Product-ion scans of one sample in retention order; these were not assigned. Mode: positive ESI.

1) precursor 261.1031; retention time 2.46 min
VERY STRONG at m/z 120.0399.
STRONG at m/z 98.9300; 150.0555; 259.0922; 259.1253; 261.1065.
MEDIUM at m/z 116.9436; 134.0214; 136.0379; 148.0400; 152.0341; 160.0405; 170.0365; 174.0603; 176.0399; 188.0771; 198.0269; 202.0572; 203.0632; 215.0948; 216.0757; 244.0753.

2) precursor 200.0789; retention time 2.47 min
VERY STRONG at m/z 105.0258.
MEDIUM at m/z 103.0104; 200.0790.
WEAK at m/z 79.0046; 80.9833; 95.9997; 98.9296; 106.0293; 108.0005; 116.9443; 130.0261; 134.9572; 157.0451; 160.0422; 170.0269; 172.0415; 174.0598; 183.0352; 184.0471; 185.0159; 185.0437; 198.0269.

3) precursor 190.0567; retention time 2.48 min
VERY STRONG at m/z 144.0440; 188.0776.
STRONG at m/z 190.0567.
MEDIUM at m/z 80.9841; 94.0188; 95.0025; 107.0294; 108.0010; 117.0156; 130.0261; 133.0141; 145.0493; 146.0236; 147.0318; 148.0405; 160.0413; 162.0583; 165.0221; 172.0437; 173.0511; 187.0690; 188.0419.

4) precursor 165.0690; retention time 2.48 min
VERY STRONG at m/z 121.0353; 122.0426.
MEDIUM at m/z 88.9912; 94.0183; 95.9989; 107.0176; 108.0249; 122.0197; 132.0297; 136.0378; 146.0251; 163.0905; 165.0704.
WEAK at m/z 91.0073; 109.0088; 120.0392; 123.0251; 123.0480; 135.0060; 147.0553; 148.0405; 149.0707.

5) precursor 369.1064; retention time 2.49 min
VERY STRONG at m/z 163.0057.
MEDIUM at m/z 135.0059; 144.9920; 164.0094; 177.0235.
WEAK at m/z 86.0483; 116.9919; 132.0630; 145.9954; 147.0391; 149.0244; 155.0474; 176.0412; 178.0268; 197.1000; 230.0593; 367.1532.

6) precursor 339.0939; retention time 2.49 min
VERY STRONG at m/z 147.0080.
MEDIUM at m/z 119.0080; 148.0119; 163.0055.
WEAK at m/z 91.0066; 110.0254; 111.0000; 120.0397; 123.0033; 144.9924; 148.0396; 165.0215; 188.0417; 195.0580; 204.0737; 206.0769; 268.0409; 284.0729; 337.1357.

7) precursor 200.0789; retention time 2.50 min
VERY STRONG at m/z 105.0260.
MEDIUM at m/z 79.0044; 103.0095; 200.0788.
WEAK at m/z 95.9983; 98.9303; 105.0013; 106.0294; 184.0452.

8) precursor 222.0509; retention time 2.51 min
VERY STRONG at m/z 148.0398; 176.0392.
STRONG at m/z 133.0136.
MEDIUM at m/z 122.0196; 134.0205; 148.0035; 158.0259.
WEAK at m/z 108.0009; 120.0035; 120.0399; 121.0103; 130.0273; 144.0446; 146.0234; 147.0307; 149.0428; 159.0325; 160.0402; 162.0214; 174.0593; 177.0452; 220.1081.

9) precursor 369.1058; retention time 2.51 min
VERY STRONG at m/z 163.0054; 177.0235.
STRONG at m/z 144.9920.
MEDIUM at m/z 116.9919; 132.0640; 135.0054; 164.0094; 178.0265.
WEAK at m/z 86.0482; 137.0213; 143.0807; 145.9956; 147.0410; 149.0227; 155.0460; 176.0400; 178.0584; 183.0462; 189.0932; 195.0567; 197.1012; 367.1528.

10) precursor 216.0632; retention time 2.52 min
VERY STRONG at m/z 80.9835.
STRONG at m/z 148.0274; 172.0445; 200.0420.
MEDIUM at m/z 109.0090; 122.0200; 134.0213; 144.0441; 146.0242; 147.0297; 159.0337; 160.0427; 162.0578; 170.0295; 171.0589; 173.0503; 175.0579; 188.0411; 188.0628; 199.0573; 201.0481; 214.0960.

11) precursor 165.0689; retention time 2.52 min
VERY STRONG at m/z 107.0290; 121.0358; 122.0434.
STRONG at m/z 88.9911; 94.0188; 120.0391; 133.0379; 136.0399; 148.0392; 163.0889; 165.0706.
MEDIUM at m/z 95.9984; 106.0219; 108.0264; 120.0023; 122.0193; 132.0318; 134.0209; 135.0551; 146.0245; 149.0111; 149.0701.

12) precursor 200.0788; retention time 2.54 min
VERY STRONG at m/z 105.0256.
MEDIUM at m/z 79.0040; 103.0095; 200.0788.
WEAK at m/z 80.9837; 95.9982; 98.9301; 105.0002; 106.0283; 116.9451; 130.0257; 158.0622; 160.0417; 172.0435; 174.0575; 183.0366; 184.0442; 185.0459; 187.0689; 198.0648.

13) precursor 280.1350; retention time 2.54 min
VERY STRONG at m/z 221.0553.
STRONG at m/z 144.9919; 177.0234.
MEDIUM at m/z 222.0591.
WEAK at m/z 95.9977; 116.9919; 120.0392; 121.0457; 136.0391; 145.9953; 148.0392; 149.0241; 160.0417; 176.0389; 178.0264; 190.0571; 206.0294; 232.0719; 278.0819; 278.1171; 278.1548; 280.1331.

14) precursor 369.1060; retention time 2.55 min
VERY STRONG at m/z 177.0236.
STRONG at m/z 144.9920.
MEDIUM at m/z 163.0055.
WEAK at m/z 116.9916; 120.0394; 132.0637; 135.0054; 136.0363; 137.0234; 145.9962; 148.0393; 149.0249; 150.0243; 155.0472; 164.0084; 176.0404; 178.0264; 183.0464; 195.0580; 324.1053; 367.1236; 367.1522.

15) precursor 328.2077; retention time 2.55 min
VERY STRONG at m/z 229.1308; 326.1247.
STRONG at m/z 70.0128; 120.0391.
MEDIUM at m/z 98.0510; 108.0000; 122.0194; 134.0211; 136.0371; 146.0245; 148.0394; 169.1017; 174.0599; 183.1201; 202.0586; 243.0987; 252.0764; 268.0742; 270.0905; 284.1087; 312.1074; 326.0904.

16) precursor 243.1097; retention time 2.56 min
VERY STRONG at m/z 229.0490.
STRONG at m/z 108.0008; 151.0268; 157.0535; 184.0456; 186.0603; 214.0600; 226.0611; 229.0844; 241.0746.
MEDIUM at m/z 83.9955; 120.0396; 122.0196; 134.0217; 158.0607; 172.0429; 187.0672; 198.0283; 198.0627; 200.0432; 200.0785; 230.0503.

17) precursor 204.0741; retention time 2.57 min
VERY STRONG at m/z 204.0741.
STRONG at m/z 94.0180; 122.0195; 136.0377; 147.0316; 160.0418; 161.0485; 202.0952.
MEDIUM at m/z 80.9840; 95.0031; 120.0400; 123.0267; 132.0415; 133.0138; 134.0218; 146.0236; 148.0395; 158.0262; 162.0578; 176.0384; 187.0679; 202.0593.

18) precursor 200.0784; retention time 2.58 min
VERY STRONG at m/z 105.0259.
STRONG at m/z 200.0792.
MEDIUM at m/z 79.0037; 98.9298; 103.0096; 120.0389; 187.0693; 198.0629.
WEAK at m/z 80.9835; 106.0297; 116.9447; 134.9577; 144.0428; 147.0315; 154.0299; 156.0440; 158.0599; 159.0348; 160.0410; 174.0614; 183.0358; 186.0590.

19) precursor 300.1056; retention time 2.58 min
VERY STRONG at m/z 300.1056.
MEDIUM at m/z 284.0728; 285.0796.
WEAK at m/z 120.0399; 159.0579; 186.0613; 193.0219; 201.0857; 214.0591; 226.0619; 228.0759; 242.0590; 244.1109; 254.0928; 256.0760; 266.0985; 270.0543; 272.1079; 282.0924; 286.0847; 298.0904; 298.1264.

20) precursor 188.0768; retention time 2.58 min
VERY STRONG at m/z 188.0775.
STRONG at m/z 144.0442.
MEDIUM at m/z 107.0289; 132.0412; 145.0487; 146.0241; 147.0316; 160.0417; 161.0501; 162.0569; 172.0440.
WEAK at m/z 94.0189; 95.0023; 118.0224; 122.0179; 130.0251; 131.0327; 133.0138; 134.0578; 148.0403; 173.0508; 186.0595.

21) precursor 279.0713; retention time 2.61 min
VERY STRONG at m/z 124.0466.
STRONG at m/z 108.0010; 155.9772; 204.0161.
MEDIUM at m/z 92.0024; 120.0396; 177.0232; 186.0034; 213.0872; 221.0561; 279.0719.
WEAK at m/z 95.0141; 95.9981; 107.0166; 109.0045; 110.0179; 122.0299; 125.0495; 144.9920; 204.0751; 205.0181; 277.1409.

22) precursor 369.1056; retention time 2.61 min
VERY STRONG at m/z 177.0235.
STRONG at m/z 144.9920.
MEDIUM at m/z 178.0268.
WEAK at m/z 116.9920; 145.9958; 149.0243; 163.0054.

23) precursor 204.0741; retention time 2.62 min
VERY STRONG at m/z 160.0410; 204.0744.
STRONG at m/z 80.9839; 122.0202; 136.0376; 187.0670; 202.0594; 202.0940.
MEDIUM at m/z 120.0399; 132.0411; 134.0205; 134.0576; 146.0237; 147.0307; 148.0394; 161.0492; 162.0566; 163.0641; 174.0586; 176.0389; 186.0606; 189.0483.

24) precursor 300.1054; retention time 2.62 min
VERY STRONG at m/z 300.1060.
MEDIUM at m/z 284.0730; 285.0797; 298.0907; 298.1261.
WEAK at m/z 80.9840; 108.0010; 172.0439; 187.0697; 200.0784; 214.0582; 228.0761; 240.0764; 242.0959; 244.0736; 254.0968; 256.0763; 270.0569; 272.0713; 282.0913; 284.1091; 287.0966.

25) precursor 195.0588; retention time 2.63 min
VERY STRONG at m/z 138.0285.
STRONG at m/z 195.0589.
MEDIUM at m/z 110.0282; 123.0021; 193.0203.
WEAK at m/z 83.0114; 91.0069; 108.9964; 120.9880; 139.0312; 147.0076.

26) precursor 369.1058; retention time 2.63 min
VERY STRONG at m/z 177.0234.
STRONG at m/z 144.9919.
MEDIUM at m/z 178.0268.
WEAK at m/z 116.9919; 145.9957; 149.0242.

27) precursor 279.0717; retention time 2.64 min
VERY STRONG at m/z 124.0467.
STRONG at m/z 108.0009; 120.0396; 155.9764; 204.0157; 221.0551.
MEDIUM at m/z 86.0481; 92.0021; 144.9930; 177.0231; 186.0033; 190.0491; 204.0749; 213.0878; 277.1357.
WEAK at m/z 122.0293; 136.0368; 148.0415; 149.0714; 150.0547; 166.0522; 232.0735.

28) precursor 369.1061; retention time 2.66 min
VERY STRONG at m/z 177.0234.
STRONG at m/z 144.9920.
MEDIUM at m/z 178.0271.
WEAK at m/z 116.9920; 145.9956; 149.0243; 163.0060; 367.1526.

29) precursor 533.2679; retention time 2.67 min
VERY STRONG at m/z 195.0587.
STRONG at m/z 136.0380.
MEDIUM at m/z 154.0880; 163.0056; 211.1175; 240.0742; 530.2054; 531.2029.
WEAK at m/z 86.0478; 110.0272; 129.0257; 137.0421; 177.0230; 183.0819; 196.0637; 212.0756; 274.0854; 356.1318; 358.1587; 375.1527; 403.1513; 486.2044.

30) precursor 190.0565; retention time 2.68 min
VERY STRONG at m/z 144.0441; 188.0771.
STRONG at m/z 118.0233; 122.0189; 147.0313; 148.0393; 161.0488; 162.0579; 190.0567.
MEDIUM at m/z 91.0074; 94.0192; 107.0287; 120.0390; 130.0269; 131.0322; 145.0464; 146.0236; 160.0427; 172.0446; 173.0475; 174.0596; 175.0305.

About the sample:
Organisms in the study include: Paenibacillus peoriae KCTC 3763, Pseudomonas fluorescens
Acquired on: impact HD
Study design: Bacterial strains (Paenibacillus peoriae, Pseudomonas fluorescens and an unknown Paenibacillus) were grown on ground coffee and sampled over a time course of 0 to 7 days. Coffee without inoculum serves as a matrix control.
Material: ground coffee culture extract
Extract: 50% methanol in water
Time: day 1
Title: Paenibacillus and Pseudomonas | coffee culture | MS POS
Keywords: Coffee, Microbial culture
Accession: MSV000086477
